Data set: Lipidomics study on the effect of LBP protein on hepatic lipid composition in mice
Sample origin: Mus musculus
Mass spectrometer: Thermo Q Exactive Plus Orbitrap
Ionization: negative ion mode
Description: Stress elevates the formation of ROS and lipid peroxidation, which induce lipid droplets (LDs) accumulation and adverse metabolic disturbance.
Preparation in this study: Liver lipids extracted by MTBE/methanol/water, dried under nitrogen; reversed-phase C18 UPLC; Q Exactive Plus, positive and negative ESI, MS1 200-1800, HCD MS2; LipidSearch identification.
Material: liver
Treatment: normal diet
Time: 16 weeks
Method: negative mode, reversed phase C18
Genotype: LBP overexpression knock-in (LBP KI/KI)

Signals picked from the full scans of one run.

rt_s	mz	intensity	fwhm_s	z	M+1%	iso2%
827	312.8734	5.5e4	24	-	-	-
827	550.8593	5.1e4	166	-	-	-
827	574.8471	4.7e4	63	-	-	-
827	292.0426	4.1e4	24	-	-	-
828	656.8816	2.1e5	104	-	-	-
828	598.8502	2.1e5	107	-	-	-
828	436.8748	1.9e5	173	-	-	-
828	226.9642	1.9e5	282	-	-	-
828	468.8935	1.6e5	170	-	-	-
828	504.8617	1.5e5	105	-	-	-
828	666.8369	1.4e5	104	-	-	-
828	726.5373	1.2e5	6	-	-	-
828	332.9197	9.7e4	166	-	-	-
828	395.8909	9.4e4	23	-	-	-
828	420.9036	7.6e4	19	-	-	-
828	438.8710	6.8e4	53	-	-	-
828	776.8126	6.5e4	10	-	-	-
828	540.8177	6.4e4	100	-	-	-
828	760.8386	5.3e4	29	-	-	-
828	370.8840	5.3e4	168	-	-	-
828	318.8694	4.9e4	15	-	-	-
828	634.8872	4.1e4	27	-	-	-
830	650.8644	2.0e5	84	-	-	-
830	698.6261	1.9e5	5	-	-	-
830	780.5326	1.9e5	5	-	-	-
830	566.8998	8.2e4	67	-	-	-
830	454.8440	7.2e4	29	-	-	-
830	470.8690	5.7e4	16	-	-	-
830	384.8724	5.5e4	45	-	-	-
830	493.8497	5.1e4	110	-	-	-
830	448.8476	4.7e4	23	-	-	-
831	254.9151	1.8e5	172	-	-	-
831	320.8841	1.4e5	217	-	-	-
831	572.8493	1.3e5	94	-	-	-
831	301.5403	1.3e5	7	-	-	-
831	604.8684	1.3e5	105	-	-	-
831	333.9359	1.0e5	108	-	-	-
831	556.8774	1.0e5	103	-	-	-
831	566.8336	8.2e4	66	-	-	-
831	300.9001	8.2e4	173	-	-	-
831	317.9491	7.9e4	162	-	-	-
831	802.8116	6.8e4	16	-	-	-
831	215.9858	6.5e4	9	-	-	-
831	782.8269	6.3e4	33	-	-	-
831	214.9520	5.7e4	22	-	-	-
831	686.8337	5.0e4	42	-	-	-
831	476.7945	4.8e4	24	-	-	-
831	334.1366	3.9e4	12	-	-	-
832	734.5881	3.1e5	7	1	45	-
832	679.5775	2.3e5	8	1	47	-
832	258.9140	1.7e5	277	-	-	-
832	702.5197	1.5e5	5	1	55	-
832	400.9065	1.2e5	108	-	-	-
832	765.5177	1.1e5	5	-	-	-
832	624.8648	1.1e5	86	-	-	-
832	508.8726	1.1e5	117	-	-	-
832	620.5950	1.1e5	5	-	-	-
832	498.9124	9.0e4	89	-	-	-
832	656.8109	7.7e4	107	-	-	-
832	621.5981	7.6e4	5	-	-	-
832	406.8780	7.4e4	57	-	-	-
832	702.8075	6.4e4	62	-	-	-
832	396.8903	5.7e4	71	-	-	-
832	412.8496	4.6e4	71	-	-	-
832	614.8258	4.6e4	44	-	-	-
832	430.8587	4.5e4	86	-	-	-
832	538.8566	4.3e4	30	-	-	-
832	770.7948	4.2e4	11	-	-	-
832	447.9058	4.2e4	80	-	-	-
834	873.7037	2.3e5	7	-	-	-
834	368.8870	1.5e5	172	-	-	-
834	203.0585	1.2e5	308	-	-	-
834	392.8931	7.3e4	78	-	-	-
834	395.9055	4.8e4	104	-	-	-
834	231.0029	4.5e4	70	-	-	-
834	247.9810	4.2e4	20	-	-	-
834	472.8667	3.9e4	34	-	-	-
834	392.8357	3.9e4	24	-	-	-
835	938.5905	3.5e5	7	-	-	-
835	924.6718	2.1e5	7	1	58	-
835	696.6108	7.3e4	7	-	-	-
835	301.5454	6.7e4	11	-	-	-
835	686.5837	5.4e4	5	-	-	-
835	249.9621	5.1e4	107	-	-	-
835	796.7937	4.5e4	8	-	-	-
835	309.1688	4.3e4	63	-	-	-
836	778.5175	1.2e5	5	-	-	-
836	861.7012	1.2e5	7	-	-	-
836	712.8335	5.1e4	62	-	-	-
836	254.7730	4.6e4	89	-	-	-
836	380.8607	4.5e4	30	-	-	-
838	214.9924	5.2e4	36	-	-	-
838	522.8313	5.1e4	82	-	-	-
838	256.8611	3.8e4	107	-	-	-
839	709.6070	1.9e5	8	1	54	-
839	640.8373	1.0e5	103	-	-	-
839	469.0185	3.9e4	12	-	-	-
841	453.9231	8.8e4	100	1	45	-
842	634.8209	6.9e4	119	-	-	-
842	776.8112	6.0e4	73	-	-	-
842	201.9391	4.6e4	26	-	-	-
843	512.8752	1.0e5	86	-	-	-
843	734.8247	8.4e4	94	-	-	-
845	293.1739	2.8e5	12	1	23	-
845	588.6878	2.0e5	16	-	-	-
845	873.7024	1.9e5	8	1	56	-
845	536.8806	1.5e5	105	-	-	-
845	586.6858	8.5e4	25	-	-	-
845	571.8658	7.1e4	95	-	-	-
845	691.5331	6.5e4	26	-	-	-
845	941.6884	5.7e4	6	-	-	-
845	318.8694	4.1e4	76	-	-	-
845	630.8081	4.0e4	30	-	-	-
846	326.9011	3.2e5	275	-	-	-
846	384.8596	1.9e5	108	-	-	-
846	294.9513	1.5e5	238	-	-	-
846	505.3295	1.4e5	12	-	-	-
846	498.8461	6.9e4	108	-	-	-
846	361.1614	6.7e4	14	-	-	-
846	236.1037	6.6e4	7	-	-	-
846	488.8897	6.5e4	86	-	-	-
846	213.0135	6.4e4	26	-	-	-
846	526.8642	6.0e4	38	-	-	-
846	468.8322	5.2e4	45	-	-	-
846	230.0473	4.4e4	23	-	-	-
846	639.8529	4.3e4	56	-	-	-
846	403.2617	4.2e4	25	-	-	-
846	475.8839	4.1e4	15	-	-	-
847	582.8775	2.6e5	103	-	-	-
847	362.9385	2.0e5	239	-	-	-
847	334.8954	6.8e4	111	-	-	-
847	393.8913	5.7e4	204	-	-	-
847	380.2692	5.0e4	22	-	-	-
847	460.3275	4.6e4	16	-	-	-
847	214.9875	4.5e4	12	-	-	-
847	650.7933	4.2e4	16	-	-	-
847	492.8952	3.8e4	41	-	-	-
849	582.8058	4.8e4	27	-	-	-
849	506.8581	4.6e4	55	-	-	-
849	805.6189	4.6e4	12	-	-	-
849	572.1746	4.6e4	22	-	-	-
849	590.8194	4.2e4	55	-	-	-
850	684.6040	1.6e5	5	-	-	-
850	792.7884	4.1e4	52	-	-	-
851	404.9266	8.0e4	111	-	-	-
854	658.5877	2.0e5	6	1	36	-
854	685.6062	1.1e5	8	1	51	-
854	604.8063	5.3e4	62	-	-	-
854	514.8165	4.5e4	71	-	-	-
857	788.5383	1.8e5	7	1	45	-
857	594.8425	5.8e4	23	-	-	-
858	646.8531	1.4e5	105	-	-	-
858	706.6315	8.7e4	7	-	-	-
858	314.9304	5.5e4	147	-	-	-
860	712.6424	2.6e5	7	1	42	-
860	702.6133	1.6e5	7	1	51	-
860	729.6322	6.3e4	6	-	-	-
860	1092.2980	4.6e4	11	-	-	-
860	638.8221	4.1e4	26	-	-	-
862	693.5927	9.8e4	7	-	-	-
862	714.5371	4.7e4	6	-	-	-
862	540.9009	4.6e4	70	-	-	-
862	798.8059	4.1e4	52	-	-	-
864	244.8863	5.5e4	103	-	-	-
864	527.3556	5.0e4	74	-	-	-
864	379.9189	4.3e4	54	-	-	-
864	253.1062	4.1e4	38	-	-	-
864	325.9042	4.0e4	47	-	-	-
864	476.7944	4.0e4	77	-	-	-
864	763.5639	3.9e4	10	-	-	-
864	390.9029	3.9e4	17	-	-	-
865	792.5332	1.6e5	7	1	55	-
865	308.9139	1.2e5	108	-	-	-
865	710.6266	1.1e5	7	-	-	-
865	588.8208	1.0e5	107	-	-	-
865	214.9525	5.6e4	65	-	-	-
865	786.8385	5.4e4	100	-	-	-
865	330.8652	5.0e4	43	-	-	-
865	296.2293	4.5e4	30	-	-	-
865	562.8213	4.3e4	97	-	-	-
865	698.7952	4.2e4	43	-	-	-
865	579.8380	3.8e4	23	-	-	-
865	528.8093	3.8e4	8	-	-	-
867	580.8631	9.1e4	86	-	-	-
868	728.8075	5.0e4	88	-	-	-
868	740.7787	4.2e4	12	-	-	-
868	608.8885	4.1e4	26	-	-	-
871	750.8059	4.2e4	25	-	-	-
872	692.8513	8.4e4	88	-	-	-
872	472.8308	6.8e4	25	-	-	-
872	472.9138	5.7e4	140	-	-	-
872	289.8833	4.0e4	51	-	-	-
873	401.9229	8.3e4	107	-	-	-
873	827.3862	5.7e4	37	1	52	-
873	265.9489	5.1e4	169	-	-	-
873	682.8182	4.4e4	47	-	-	-
875	513.3763	4.4e4	10	-	-	-
876	510.8782	2.7e5	107	-	-	-
876	469.9103	8.4e4	150	-	-	-
876	408.8076	4.0e4	19	-	-	-
